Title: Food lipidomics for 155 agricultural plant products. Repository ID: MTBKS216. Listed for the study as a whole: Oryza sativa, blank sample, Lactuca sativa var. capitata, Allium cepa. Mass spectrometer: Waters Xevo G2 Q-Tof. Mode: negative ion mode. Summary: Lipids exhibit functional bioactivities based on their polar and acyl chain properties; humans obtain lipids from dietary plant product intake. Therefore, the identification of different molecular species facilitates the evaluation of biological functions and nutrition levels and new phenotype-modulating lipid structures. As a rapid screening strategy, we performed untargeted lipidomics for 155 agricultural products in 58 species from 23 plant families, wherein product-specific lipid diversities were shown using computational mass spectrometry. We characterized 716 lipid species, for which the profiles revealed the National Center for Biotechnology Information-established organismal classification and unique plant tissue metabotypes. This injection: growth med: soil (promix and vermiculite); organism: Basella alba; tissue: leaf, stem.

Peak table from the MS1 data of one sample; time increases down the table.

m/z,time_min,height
1120.773,6.57,4.6e2
1105.779,6.57,5.2e2
905.659,6.57,4.7e2
890.687,6.57,4.2e2
1117.777,6.57,2.6e2
1106.803,6.57,2.3e2
884.645,6.57,2.1e2
1060.813,6.58,3.6e2
1067.744,6.58,2.6e2
121.044,6.58,3.7e2
106.042,6.58,3.1e2
134.896,6.59,2.3e2
142.882,6.59,3.3e2
891.676,6.59,2.9e2
148.056,6.59,3.7e2
159.976,6.59,3.1e2
928.706,6.60,6.4e2
695.470,6.60,3.8e2
951.508,6.60,3.5e2
941.694,6.60,2.4e2
915.684,6.60,5.2e2
911.713,6.60,4.2e2
130.041,6.60,3.4e2
127.051,6.60,2.1e2
197.807,6.61,6.1e2
1155.760,6.61,5.4e2
906.669,6.61,7.0e2
1120.786,6.61,5.9e2
889.673,6.61,5.0e2
886.659,6.61,3.3e2
940.710,6.61,2.9e2
873.633,6.62,3.4e2
912.703,6.62,3.2e2
868.596,6.62,2.8e2
485.279,6.62,2.3e2
843.680,6.62,7.8e2
764.614,6.62,6.7e2
671.472,6.62,6.0e2
884.626,6.62,3.4e2
571.485,6.62,2.9e2
